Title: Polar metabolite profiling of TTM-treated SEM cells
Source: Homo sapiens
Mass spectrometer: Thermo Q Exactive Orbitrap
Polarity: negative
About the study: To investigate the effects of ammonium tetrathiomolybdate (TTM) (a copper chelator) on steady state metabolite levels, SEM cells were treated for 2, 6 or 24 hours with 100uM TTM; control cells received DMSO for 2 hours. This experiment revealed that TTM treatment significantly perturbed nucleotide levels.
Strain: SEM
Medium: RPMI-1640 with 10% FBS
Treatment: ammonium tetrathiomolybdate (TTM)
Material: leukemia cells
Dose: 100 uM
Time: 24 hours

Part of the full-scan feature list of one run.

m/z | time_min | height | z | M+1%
217.035 | 15.77 | 3.3e5 | - | -
366.927 | 15.77 | 2.5e5 | - | -
270.938 | 15.77 | 2.5e5 | - | -
209.976 | 15.77 | 2.5e5 | - | -
316.981 | 15.77 | 2.1e5 | - | -
242.978 | 15.79 | 9.0e5 | - | -
106.041 | 15.79 | 7.8e5 | - | -
357.010 | 15.87 | 2.0e5 | - | -
214.983 | 15.95 | 1.5e6 | - | -
389.036 | 16.05 | 4.1e5 | - | -
88.988 | 16.07 | 3.2e6 | - | -
364.991 | 16.07 | 2.1e6 | 1 | 16
288.949 | 16.07 | 1.8e6 | - | -
210.972 | 16.07 | 1.1e6 | - | -
279.052 | 16.07 | 9.2e5 | - | -
287.953 | 16.07 | 4.5e5 | - | -
217.035 | 16.07 | 4.3e5 | - | -
209.976 | 16.07 | 3.2e5 | - | -
270.938 | 16.07 | 2.8e5 | - | -
289.948 | 16.07 | 2.1e5 | - | -
335.016 | 16.07 | 1.9e5 | - | -
366.927 | 16.11 | 3.4e5 | - | -
314.930 | 16.15 | 1.9e5 | - | -
268.993 | 16.17 | 7.9e5 | - | -
170.997 | 16.17 | 3.4e5 | - | -
235.953 | 16.19 | 1.1e6 | - | -
336.898 | 16.21 | 2.9e5 | 1 | 25
208.934 | 16.21 | 2.5e5 | - | -
406.902 | 16.25 | 5.6e5 | - | -
359.025 | 16.29 | 5.9e5 | - | -
231.974 | 16.31 | 2.2e5 | - | -
240.998 | 16.37 | 7.6e5 | 1 | 11
288.949 | 16.39 | 2.8e6 | - | -
210.972 | 16.39 | 2.7e6 | - | -
191.019 | 16.39 | 2.5e6 | 1 | 6
233.010 | 16.39 | 1.7e6 | - | -
335.016 | 16.39 | 1.7e6 | - | -
217.035 | 16.39 | 1.7e6 | - | -
133.014 | 16.39 | 1.5e6 | - | -
257.981 | 16.39 | 7.7e5 | - | -
